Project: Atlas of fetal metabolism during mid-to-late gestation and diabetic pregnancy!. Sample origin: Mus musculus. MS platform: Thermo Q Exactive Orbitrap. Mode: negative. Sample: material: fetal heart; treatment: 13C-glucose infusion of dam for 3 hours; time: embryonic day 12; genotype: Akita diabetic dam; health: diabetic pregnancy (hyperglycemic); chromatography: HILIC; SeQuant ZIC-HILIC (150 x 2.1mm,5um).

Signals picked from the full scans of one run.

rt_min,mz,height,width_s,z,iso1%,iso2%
2.08,144.0439,1.8e5,18,-,-,-
2.08,172.9899,1.7e5,15,-,-,-
2.08,188.0915,1.4e5,46,-,-,-
2.08,139.0055,6.8e4,43,-,-,-
2.08,229.0707,4.1e4,43,-,-,-
2.14,116.9269,4.8e4,12,-,-,-
2.19,204.0323,1.2e5,37,-,-,-
2.19,214.9868,1.1e5,19,-,-,-
2.19,242.0061,9.4e4,19,-,-,-
2.19,234.0428,4.6e4,34,-,-,-
2.19,189.0292,4.5e4,46,-,-,-
2.19,74.9892,3.9e4,15,-,-,-
2.24,103.0749,1.3e5,28,-,-,-
2.24,170.0808,8.6e4,56,-,-,-
2.24,206.1384,7.2e4,40,-,-,-
2.24,253.0854,6.4e4,259,-,-,-
2.29,133.0507,9.1e4,96,-,-,-
2.29,183.0285,5.1e4,72,-,-,-
2.29,296.0810,5.0e4,31,-,-,-
2.29,180.0287,4.2e4,18,-,-,-
2.29,76.0299,2.8e4,34,-,-,-
2.34,176.0372,1.9e5,43,-,-,-
2.34,93.0330,1.6e5,43,-,-,-
2.34,118.0393,1.6e5,22,-,-,-
2.34,108.0201,8.7e4,34,-,-,-
2.34,131.0332,7.7e4,53,-,-,-
2.34,231.1339,6.8e4,49,-,-,-
2.34,166.0755,3.7e4,46,-,-,-
2.39,221.0807,1.1e5,31,-,-,-
2.39,185.0440,4.7e4,72,-,-,-
2.39,217.0705,4.5e4,46,-,-,-
2.39,141.0540,4.4e4,25,-,-,-
2.39,255.1878,4.0e4,28,-,-,-
2.44,170.1001,7.0e4,53,-,-,-
2.44,120.9163,6.5e4,40,-,-,-
2.44,111.0073,6.2e4,37,-,-,-
2.44,156.9949,5.4e4,12,-,-,-
2.44,167.0523,4.2e4,104,-,-,-
2.49,99.0072,7.5e4,49,-,-,-
2.49,122.0131,6.5e4,43,-,-,-
2.49,361.0447,6.3e4,43,-,-,-
2.49,241.0818,6.1e4,31,-,-,-
2.49,173.0440,4.7e4,121,-,-,-
2.49,210.0793,4.0e4,172,-,-,-
2.49,111.0439,3.7e4,41,-,-,-
2.49,220.1456,3.4e4,53,-,-,-
2.54,377.1407,8.7e4,140,-,-,-
2.54,122.9658,8.2e4,136,-,-,-
2.54,235.1178,4.2e4,25,-,-,-
2.54,163.0136,4.1e4,22,-,-,-
2.54,192.0160,3.1e4,44,-,-,-
2.60,182.9540,8.1e4,25,-,-,-
2.60,232.1177,5.7e4,56,-,-,-
2.60,130.9294,5.1e4,44,-,-,-
2.60,184.9322,3.9e4,28,-,-,-
2.60,474.1886,2.6e4,34,-,-,-
2.60,285.1337,2.2e4,22,-,-,-
2.65,125.0338,1.9e5,34,-,-,-
2.65,250.0357,1.5e5,140,-,-,-
2.65,115.0017,1.2e5,22,-,-,-
2.65,237.0904,9.4e4,273,-,-,-
2.65,151.0497,5.6e4,28,-,-,-
2.65,192.0321,5.6e4,34,-,-,-
2.65,156.0651,4.6e4,101,-,-,-
2.65,215.0460,4.5e4,140,-,-,-
2.65,421.1669,3.5e4,136,-,-,-
2.65,242.9816,3.4e4,34,-,-,-
2.65,500.2054,2.6e4,43,-,-,-
2.65,95.0235,2.0e4,38,-,-,-
2.70,147.0648,7.4e4,47,-,-,-
2.70,177.0213,6.7e4,31,-,-,-
2.70,151.0055,5.4e4,25,-,-,-
2.70,112.9596,5.1e4,46,-,-,-
2.70,290.0282,4.5e4,121,-,-,-
2.70,191.0909,4.2e4,69,-,-,-
2.70,178.0494,3.2e4,22,-,-,-
2.70,186.0755,2.7e4,41,-,-,-
2.70,228.9306,2.7e4,54,-,-,-
2.70,204.9120,2.3e4,79,-,-,-
2.70,77.0130,1.9e4,93,-,-,-
2.75,138.0545,1.2e5,41,-,-,-
2.75,161.0805,5.5e4,75,-,-,-
2.75,187.1073,4.9e4,59,-,-,-
2.75,518.2157,3.9e4,32,-,-,-
2.75,114.9349,3.8e4,73,-,-,-
2.75,432.1789,3.4e4,19,-,-,-
2.75,188.0551,3.3e4,25,-,-,-
2.80,122.0335,1.7e5,25,-,-,-
2.80,136.0138,9.6e4,22,-,-,-
2.80,188.9380,5.8e4,130,-,-,-
2.80,122.0231,4.6e4,92,-,-,-
2.80,127.0387,4.6e4,31,-,-,-
2.80,113.0340,3.3e4,32,-,-,-
2.80,185.1170,2.2e4,51,-,-,-
2.80,230.9849,2.1e4,61,-,-,-
2.86,171.0647,1.6e5,25,-,-,-
2.86,199.0597,1.3e5,19,-,-,-
2.86,155.0698,1.2e5,19,-,-,-
2.86,154.0620,8.2e4,16,-,-,-
2.86,184.9665,6.5e4,38,-,-,-
2.86,151.0150,5.8e4,35,-,-,-
2.86,272.0178,5.0e4,72,-,-,-
2.86,137.9390,4.4e4,222,-,-,-
2.86,162.0294,3.3e4,35,-,-,-
2.86,258.1449,2.1e4,41,-,-,-
2.86,190.0167,2.1e4,32,-,-,-
2.86,200.0915,2.0e4,51,-,-,-
2.86,210.0432,1.5e4,29,-,-,-
2.91,217.0025,1.4e5,41,-,-,-
2.91,213.0108,1.1e5,54,-,-,-
2.91,119.0700,1.1e5,32,-,-,-
2.91,182.9696,8.0e4,173,-,-,-
2.91,168.0650,7.0e4,57,-,-,-
2.91,355.0965,5.2e4,79,-,-,-
2.91,312.0100,3.7e4,92,-,-,-
2.91,201.0866,3.2e4,44,-,-,-
2.91,325.1061,2.8e4,48,-,-,-
2.91,243.1339,2.0e4,89,-,-,-
2.91,100.0389,1.6e4,51,-,-,-
2.91,157.0603,1.3e4,67,-,-,-
2.96,217.1181,8.1e4,53,-,-,-
2.96,463.1932,5.0e4,107,-,-,-
2.96,218.9996,4.7e4,38,-,-,-
2.96,197.9618,3.1e4,22,-,-,-
2.96,220.0273,2.1e4,22,-,-,-
2.96,223.0747,1.7e4,22,-,-,-
3.01,204.0652,1.6e5,35,1,14,-
3.01,136.9976,1.0e5,19,-,-,-
3.01,166.0764,3.9e4,96,-,-,-
3.01,136.0388,2.9e4,35,-,-,-
3.01,254.0791,2.7e4,54,-,-,-
3.01,255.0871,2.4e4,41,-,-,-
3.01,362.0651,2.1e4,19,-,-,-
3.01,171.0284,2.1e4,41,-,-,-
3.01,175.0234,1.8e4,54,-,-,-
3.01,213.1233,1.8e4,25,-,-,-
3.01,316.0436,1.7e4,64,-,-,-
3.01,123.0548,1.5e4,71,-,-,-
3.01,103.0272,1.4e4,19,-,-,-
3.07,207.0649,1.3e5,32,1,10,-
3.07,198.0758,7.7e4,54,-,-,-
3.07,163.0700,6.8e4,45,-,-,-
3.07,136.9898,6.4e4,32,-,-,-
3.07,353.1011,6.3e4,28,-,-,-
3.07,227.0659,5.3e4,35,-,-,-
3.07,446.1760,4.3e4,32,-,-,-
3.07,186.0392,4.0e4,38,-,-,-
3.07,218.1120,3.6e4,13,-,-,-
3.07,145.0127,1.7e4,28,-,-,-
3.07,145.1219,1.4e4,58,-,-,-
3.07,103.0499,1.2e4,25,-,-,-
3.12,154.0130,5.4e4,32,-,-,-
3.12,262.0662,5.3e4,51,-,-,-
3.12,182.0446,3.9e4,41,-,-,-
3.12,218.0936,2.8e4,45,-,-,-
3.12,119.9748,1.9e4,16,-,-,-
3.12,244.1291,1.8e4,54,-,-,-
3.12,252.0866,1.8e4,45,-,-,-
3.12,154.0495,1.4e4,16,-,-,-
3.12,160.0389,1.3e4,16,-,-,-
3.12,129.9987,1.3e4,67,-,-,-
3.12,177.0908,1.1e4,45,-,-,-
3.17,281.0979,8.2e4,64,-,-,-
3.17,213.5127,3.1e4,44,-,-,-
3.17,179.0336,2.0e4,51,-,-,-
3.17,206.9486,1.4e4,54,-,-,-
3.17,484.1717,1.4e4,39,-,-,-
3.23,114.0544,9.9e4,67,-,-,-
3.23,163.0167,5.9e4,39,-,-,-
3.23,218.0650,5.1e4,19,-,-,-
3.23,219.0997,1.8e4,57,-,-,-
3.23,142.9966,1.5e4,16,-,-,-
3.23,215.0662,1.5e4,32,-,-,-
3.23,229.0709,1.4e4,48,-,-,-
3.23,235.1804,1.2e4,29,-,-,-
3.28,451.1714,4.7e4,54,-,-,-
3.28,146.0806,3.5e4,54,-,-,-
3.28,477.1755,2.4e4,35,-,-,-
3.28,239.0156,2.3e4,35,-,-,-
3.28,140.9765,2.3e4,93,-,-,-
3.28,166.0452,2.3e4,45,-,-,-
3.28,86.0232,2.2e4,244,-,-,-
3.28,114.9564,1.7e4,67,-,-,-
3.28,346.0482,1.5e4,39,-,-,-
3.28,136.0058,1.4e4,26,-,-,-
3.28,94.0283,1.2e4,32,-,-,-
3.28,640.2765,1.2e4,32,-,-,-
3.28,461.2056,1.1e4,29,-,-,-
3.33,485.1980,6.0e4,32,1,26,-
3.33,177.0754,4.5e4,83,-,-,-
3.33,218.1128,3.5e4,35,-,-,-
3.33,212.0010,3.1e4,22,-,-,-
3.33,288.0706,2.5e4,32,-,-,-
3.33,207.0864,1.2e4,19,-,-,-
3.33,125.8985,1.1e4,16,-,-,-
3.38,182.9902,9.6e4,99,-,-,-
3.38,429.1894,9.5e4,58,1,20,-
3.38,200.0010,7.3e4,29,-,-,-
3.38,139.0133,4.5e4,39,-,-,-
3.38,459.1940,3.1e4,45,-,-,-
